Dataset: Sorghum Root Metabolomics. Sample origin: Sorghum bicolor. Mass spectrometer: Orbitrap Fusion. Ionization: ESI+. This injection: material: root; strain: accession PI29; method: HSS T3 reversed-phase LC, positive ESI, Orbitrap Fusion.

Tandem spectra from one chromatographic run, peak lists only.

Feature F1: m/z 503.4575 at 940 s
strong (>30%): 123.116 430.368
medium (5-30%): 364.321 503.457
weak (<5%): 402.373

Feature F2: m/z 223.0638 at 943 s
strong (>30%): 173.507
medium (5-30%): 98.029 98.646 101.987 107.085 114.788 155.455 165.647

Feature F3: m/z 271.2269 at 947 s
strong (>30%): 81.069 93.070 165.907

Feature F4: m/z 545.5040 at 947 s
strong (>30%): 123.116 472.415 545.504
medium (5-30%): 94.860 406.369

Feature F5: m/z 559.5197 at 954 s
strong (>30%): 486.431 559.518
medium (5-30%): 123.116 420.384
weak (<5%): 81.927

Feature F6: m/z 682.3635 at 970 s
strong (>30%): 525.179 581.242
medium (5-30%): 337.023 393.086 469.117 637.307

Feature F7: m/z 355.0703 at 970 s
strong (>30%): 91.057 285.009
medium (5-30%): 268.978 303.019
weak (<5%): 95.085 267.000

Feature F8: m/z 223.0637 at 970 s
strong (>30%): 173.507 173.523 209.012
medium (5-30%): 106.676 125.822 173.494 204.723

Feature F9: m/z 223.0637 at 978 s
strong (>30%): 91.057 209.012
medium (5-30%): 101.899 104.097

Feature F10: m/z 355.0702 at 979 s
strong (>30%): 91.057 285.010
medium (5-30%): 240.268 250.253 267.000 268.979 303.021
weak (<5%): 97.101 285.046

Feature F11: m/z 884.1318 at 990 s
strong (>30%): 340.005

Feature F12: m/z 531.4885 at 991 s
strong (>30%): 123.116 458.399
medium (5-30%): 392.352 531.487

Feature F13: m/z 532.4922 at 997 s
strong (>30%): 123.116 460.414
medium (5-30%): 81.069 394.367
weak (<5%): 98.116 375.977 387.317 516.337

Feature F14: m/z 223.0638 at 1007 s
strong (>30%): 162.118 173.516 214.721
medium (5-30%): 91.872 108.403 162.458

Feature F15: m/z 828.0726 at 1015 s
strong (>30%): 340.004

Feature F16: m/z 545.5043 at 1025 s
strong (>30%): 123.116 472.414 545.503
medium (5-30%): 194.142 245.865

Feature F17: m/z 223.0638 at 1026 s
strong (>30%): 173.501 173.519
medium (5-30%): 108.202 148.407

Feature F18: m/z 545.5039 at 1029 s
strong (>30%): 123.116 472.415 545.505
medium (5-30%): 137.069 151.992 406.368

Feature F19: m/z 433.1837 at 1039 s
strong (>30%): 387.151 405.161
medium (5-30%): 369.140 423.172
weak (<5%): 351.131
